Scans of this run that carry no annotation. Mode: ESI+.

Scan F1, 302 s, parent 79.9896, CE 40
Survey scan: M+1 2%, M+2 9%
peak_mz=52.912 ab=88
peak_mz=56.421 ab=94
peak_mz=77.675 ab=100

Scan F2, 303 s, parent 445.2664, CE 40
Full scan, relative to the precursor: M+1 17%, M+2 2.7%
peak_mz=59.061 ab=100
peak_mz=89.060 ab=4

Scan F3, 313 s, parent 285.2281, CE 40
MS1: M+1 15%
peak_mz=59.061 ab=100

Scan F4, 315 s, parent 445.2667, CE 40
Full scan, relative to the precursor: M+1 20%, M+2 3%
peak_mz=59.061 ab=100
peak_mz=89.060 ab=6

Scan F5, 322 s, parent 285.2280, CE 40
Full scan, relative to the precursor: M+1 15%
peak_mz=59.061 ab=100
peak_mz=60.058 ab=6
peak_mz=60.064 ab=14

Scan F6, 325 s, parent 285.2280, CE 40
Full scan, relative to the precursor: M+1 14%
peak_mz=59.061 ab=100

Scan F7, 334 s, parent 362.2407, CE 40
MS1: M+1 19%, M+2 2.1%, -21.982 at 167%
peak_mz=362.241 ab=100

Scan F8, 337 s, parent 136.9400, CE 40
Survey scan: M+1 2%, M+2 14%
peak_mz=50.255 ab=87
peak_mz=101.298 ab=100
peak_mz=114.250 ab=97

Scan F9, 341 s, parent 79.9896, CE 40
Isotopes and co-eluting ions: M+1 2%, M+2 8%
peak_mz=52.552 ab=71
peak_mz=52.761 ab=72
peak_mz=56.053 ab=80
peak_mz=57.243 ab=93
peak_mz=57.299 ab=76
peak_mz=59.291 ab=83
peak_mz=63.408 ab=89
peak_mz=64.426 ab=100
peak_mz=70.074 ab=92

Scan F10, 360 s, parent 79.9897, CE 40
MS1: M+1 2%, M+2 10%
peak_mz=69.900 ab=100
peak_mz=75.532 ab=88

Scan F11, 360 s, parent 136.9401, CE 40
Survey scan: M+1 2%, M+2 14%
peak_mz=50.047 ab=85
peak_mz=60.416 ab=90
peak_mz=84.453 ab=87
peak_mz=91.327 ab=100

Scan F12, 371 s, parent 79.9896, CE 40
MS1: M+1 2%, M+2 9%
peak_mz=66.762 ab=94
peak_mz=70.377 ab=88
peak_mz=72.072 ab=92
peak_mz=77.110 ab=100

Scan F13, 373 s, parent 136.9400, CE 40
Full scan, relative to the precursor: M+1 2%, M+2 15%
peak_mz=51.613 ab=60
peak_mz=56.423 ab=68
peak_mz=67.573 ab=77
peak_mz=81.193 ab=73
peak_mz=101.625 ab=77
peak_mz=102.356 ab=86
peak_mz=117.241 ab=100
peak_mz=134.023 ab=80

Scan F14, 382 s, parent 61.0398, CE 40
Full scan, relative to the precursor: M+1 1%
peak_mz=51.563 ab=2
peak_mz=56.188 ab=2
peak_mz=61.040 ab=100

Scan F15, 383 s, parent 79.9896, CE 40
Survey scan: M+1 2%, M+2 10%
peak_mz=50.369 ab=83
peak_mz=67.314 ab=100

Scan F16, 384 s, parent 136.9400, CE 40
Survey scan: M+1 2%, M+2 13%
peak_mz=51.139 ab=62
peak_mz=51.276 ab=73
peak_mz=53.519 ab=73
peak_mz=64.062 ab=80
peak_mz=75.688 ab=73
peak_mz=109.601 ab=81
peak_mz=120.163 ab=100
peak_mz=133.053 ab=82

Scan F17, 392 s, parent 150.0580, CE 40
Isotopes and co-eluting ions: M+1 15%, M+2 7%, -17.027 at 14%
peak_mz=56.050 ab=100
peak_mz=88.076 ab=38
peak_mz=104.053 ab=92
peak_mz=132.101 ab=48
peak_mz=150.055 ab=50

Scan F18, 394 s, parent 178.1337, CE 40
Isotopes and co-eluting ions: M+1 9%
peak_mz=110.035 ab=1
peak_mz=137.046 ab=18
peak_mz=178.134 ab=100

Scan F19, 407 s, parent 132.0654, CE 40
peak_mz=69.070 ab=8
peak_mz=86.096 ab=100

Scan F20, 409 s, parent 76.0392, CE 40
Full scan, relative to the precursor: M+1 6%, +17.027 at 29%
peak_mz=58.065 ab=100

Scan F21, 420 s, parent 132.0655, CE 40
peak_mz=69.070 ab=7
peak_mz=86.060 ab=2
peak_mz=86.096 ab=100

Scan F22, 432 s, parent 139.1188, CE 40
peak_mz=92.110 ab=100

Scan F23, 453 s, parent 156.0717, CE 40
peak_mz=60.057 ab=100
peak_mz=63.017 ab=42
peak_mz=74.096 ab=8
peak_mz=77.027 ab=4
peak_mz=78.067 ab=8
peak_mz=91.040 ab=13
peak_mz=107.066 ab=25
peak_mz=109.063 ab=69
peak_mz=109.115 ab=3
peak_mz=112.052 ab=14
peak_mz=130.063 ab=11
peak_mz=138.049 ab=46
peak_mz=156.072 ab=4

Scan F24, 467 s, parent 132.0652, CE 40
peak_mz=69.070 ab=5
peak_mz=86.096 ab=100

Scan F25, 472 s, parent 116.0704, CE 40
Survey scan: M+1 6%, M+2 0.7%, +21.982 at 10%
peak_mz=70.065 ab=100
peak_mz=116.071 ab=29

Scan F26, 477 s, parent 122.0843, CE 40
peak_mz=75.076 ab=100
peak_mz=122.084 ab=32

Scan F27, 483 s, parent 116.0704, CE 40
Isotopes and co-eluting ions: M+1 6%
peak_mz=70.065 ab=100
peak_mz=116.071 ab=24

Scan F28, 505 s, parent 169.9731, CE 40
peak_mz=70.065 ab=41
peak_mz=74.081 ab=27
peak_mz=91.011 ab=32
peak_mz=111.092 ab=59
peak_mz=124.087 ab=91
peak_mz=152.022 ab=100

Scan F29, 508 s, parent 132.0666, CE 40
peak_mz=86.060 ab=4
peak_mz=86.096 ab=3
peak_mz=87.055 ab=3
peak_mz=90.055 ab=100
peak_mz=114.066 ab=3

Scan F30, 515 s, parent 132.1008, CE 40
peak_mz=86.097 ab=2
peak_mz=87.055 ab=4
peak_mz=90.055 ab=100

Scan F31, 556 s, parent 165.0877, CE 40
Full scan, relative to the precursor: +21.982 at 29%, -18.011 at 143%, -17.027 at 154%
peak_mz=70.235 ab=2
peak_mz=87.131 ab=2
peak_mz=101.273 ab=2
peak_mz=103.054 ab=4
peak_mz=120.081 ab=100
peak_mz=124.087 ab=4

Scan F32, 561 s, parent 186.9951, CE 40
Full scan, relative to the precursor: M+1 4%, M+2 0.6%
peak_mz=55.892 ab=3
peak_mz=104.992 ab=100
peak_mz=112.937 ab=5
peak_mz=181.864 ab=4

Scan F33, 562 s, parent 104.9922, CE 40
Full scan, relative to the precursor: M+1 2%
peak_mz=51.175 ab=78
peak_mz=61.786 ab=93
peak_mz=69.412 ab=98
peak_mz=70.405 ab=85
peak_mz=90.464 ab=96
peak_mz=100.348 ab=100

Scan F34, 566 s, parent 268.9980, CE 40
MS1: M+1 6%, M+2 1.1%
peak_mz=104.992 ab=100

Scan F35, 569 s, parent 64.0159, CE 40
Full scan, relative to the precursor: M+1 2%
peak_mz=50.029 ab=100
peak_mz=51.274 ab=82
peak_mz=57.341 ab=98
peak_mz=57.924 ab=92
peak_mz=57.956 ab=90
peak_mz=58.578 ab=82

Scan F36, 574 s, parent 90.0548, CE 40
peak_mz=72.081 ab=100
peak_mz=90.055 ab=11

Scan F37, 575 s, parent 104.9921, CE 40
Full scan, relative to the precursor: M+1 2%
peak_mz=51.020 ab=66
peak_mz=52.683 ab=80
peak_mz=53.407 ab=83
peak_mz=76.540 ab=82
peak_mz=79.881 ab=86
peak_mz=98.123 ab=100

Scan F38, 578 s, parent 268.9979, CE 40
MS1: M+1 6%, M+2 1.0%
peak_mz=104.992 ab=100

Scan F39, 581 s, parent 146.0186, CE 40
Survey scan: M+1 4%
peak_mz=51.099 ab=7
peak_mz=51.358 ab=8
peak_mz=55.337 ab=8
peak_mz=58.032 ab=7
peak_mz=58.863 ab=8
peak_mz=59.766 ab=8
peak_mz=63.252 ab=9
peak_mz=67.318 ab=9
peak_mz=71.416 ab=9
peak_mz=75.398 ab=8
peak_mz=95.140 ab=8
peak_mz=104.992 ab=100

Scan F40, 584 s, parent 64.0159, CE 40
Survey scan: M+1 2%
peak_mz=50.034 ab=71
peak_mz=50.837 ab=92
peak_mz=52.433 ab=91
peak_mz=54.443 ab=80
peak_mz=54.698 ab=86
peak_mz=54.740 ab=100
peak_mz=55.698 ab=76
peak_mz=55.794 ab=69
peak_mz=56.613 ab=78
peak_mz=56.830 ab=80
peak_mz=58.461 ab=95
peak_mz=60.027 ab=73
peak_mz=60.047 ab=86
peak_mz=60.172 ab=82
peak_mz=60.222 ab=74
peak_mz=60.237 ab=71
peak_mz=61.201 ab=89
peak_mz=62.342 ab=71

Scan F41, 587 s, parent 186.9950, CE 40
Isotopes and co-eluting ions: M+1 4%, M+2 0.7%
peak_mz=51.088 ab=4
peak_mz=52.228 ab=4
peak_mz=56.687 ab=5
peak_mz=57.008 ab=4
peak_mz=62.363 ab=5
peak_mz=79.308 ab=4
peak_mz=104.992 ab=100
peak_mz=162.554 ab=6
peak_mz=173.780 ab=5

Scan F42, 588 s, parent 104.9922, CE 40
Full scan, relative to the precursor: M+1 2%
peak_mz=63.524 ab=83
peak_mz=65.371 ab=84
peak_mz=69.280 ab=74
peak_mz=72.088 ab=100
peak_mz=90.453 ab=98

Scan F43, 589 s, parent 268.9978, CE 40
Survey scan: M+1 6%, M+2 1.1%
peak_mz=104.992 ab=100

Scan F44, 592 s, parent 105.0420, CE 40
peak_mz=60.921 ab=100
peak_mz=63.062 ab=85
peak_mz=63.885 ab=96
peak_mz=99.090 ab=95

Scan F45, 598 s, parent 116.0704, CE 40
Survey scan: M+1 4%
peak_mz=70.065 ab=100
peak_mz=116.071 ab=28

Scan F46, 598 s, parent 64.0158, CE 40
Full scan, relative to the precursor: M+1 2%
peak_mz=50.460 ab=85
peak_mz=50.886 ab=86
peak_mz=51.223 ab=81
peak_mz=52.256 ab=89
peak_mz=52.630 ab=82
peak_mz=52.739 ab=81
peak_mz=53.333 ab=93
peak_mz=54.676 ab=96
peak_mz=55.064 ab=78
peak_mz=55.079 ab=78
peak_mz=55.082 ab=78
peak_mz=56.376 ab=100
peak_mz=57.524 ab=84
peak_mz=57.684 ab=91
peak_mz=57.918 ab=78
peak_mz=58.294 ab=85
peak_mz=60.543 ab=85
peak_mz=61.205 ab=95

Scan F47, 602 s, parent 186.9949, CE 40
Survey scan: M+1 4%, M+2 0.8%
peak_mz=57.760 ab=4
peak_mz=64.603 ab=5
peak_mz=64.762 ab=4
peak_mz=104.992 ab=100
peak_mz=113.270 ab=5
peak_mz=118.448 ab=5
peak_mz=146.495 ab=5

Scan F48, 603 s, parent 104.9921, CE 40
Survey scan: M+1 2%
peak_mz=53.415 ab=85
peak_mz=64.254 ab=100
peak_mz=65.964 ab=84
peak_mz=84.093 ab=92

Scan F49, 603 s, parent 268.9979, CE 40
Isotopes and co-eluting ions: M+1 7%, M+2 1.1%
peak_mz=104.992 ab=100

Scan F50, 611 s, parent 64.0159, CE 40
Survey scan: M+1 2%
peak_mz=57.524 ab=86
peak_mz=59.500 ab=87
peak_mz=59.743 ab=100

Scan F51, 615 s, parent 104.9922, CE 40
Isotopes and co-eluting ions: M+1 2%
peak_mz=62.773 ab=78
peak_mz=84.548 ab=100
peak_mz=88.680 ab=92
peak_mz=89.856 ab=84
peak_mz=92.494 ab=91
peak_mz=95.631 ab=84
peak_mz=98.959 ab=86

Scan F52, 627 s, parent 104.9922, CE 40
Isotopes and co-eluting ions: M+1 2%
peak_mz=50.950 ab=80
peak_mz=55.435 ab=80
peak_mz=55.450 ab=93
peak_mz=61.062 ab=86
peak_mz=64.253 ab=96
peak_mz=69.219 ab=100
peak_mz=70.449 ab=91
peak_mz=76.233 ab=89
peak_mz=83.369 ab=92

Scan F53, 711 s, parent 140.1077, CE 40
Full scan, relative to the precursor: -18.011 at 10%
peak_mz=75.076 ab=100
peak_mz=122.084 ab=41

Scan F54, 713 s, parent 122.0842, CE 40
peak_mz=75.076 ab=100
peak_mz=122.084 ab=25

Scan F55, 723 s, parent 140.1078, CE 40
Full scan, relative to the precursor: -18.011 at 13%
peak_mz=75.076 ab=100
peak_mz=122.084 ab=37
peak_mz=122.097 ab=5

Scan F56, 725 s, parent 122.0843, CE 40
peak_mz=75.076 ab=100
peak_mz=122.084 ab=23

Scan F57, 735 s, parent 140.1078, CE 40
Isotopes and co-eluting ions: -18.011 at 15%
peak_mz=75.076 ab=100
peak_mz=122.084 ab=39
peak_mz=122.097 ab=6

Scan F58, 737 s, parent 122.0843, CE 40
peak_mz=75.076 ab=100
peak_mz=104.087 ab=3
peak_mz=122.085 ab=19

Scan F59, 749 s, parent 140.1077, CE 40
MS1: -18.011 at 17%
peak_mz=75.076 ab=100
peak_mz=122.084 ab=39

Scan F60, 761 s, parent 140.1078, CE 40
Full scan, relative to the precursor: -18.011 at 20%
peak_mz=75.076 ab=100
peak_mz=122.084 ab=39
peak_mz=122.097 ab=5

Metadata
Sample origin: Mus musculus
Mass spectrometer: Thermo Q Exactive Orbitrap
Study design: Tests whether myeloid arginase-1 activity drives arginine depletion in the pancreatic tumor microenvironment. Orthotopic pancreatic tumors were grown in myeloid Arg1 knockout mice versus floxed controls, or in mice given the arginase inhibitor CB-1158 versus vehicle. Amino acids in tumor interstitial fluid were measured.
Time: 2 hours after treatment
Treatment: vehicle (saline, oral gavage)
Material: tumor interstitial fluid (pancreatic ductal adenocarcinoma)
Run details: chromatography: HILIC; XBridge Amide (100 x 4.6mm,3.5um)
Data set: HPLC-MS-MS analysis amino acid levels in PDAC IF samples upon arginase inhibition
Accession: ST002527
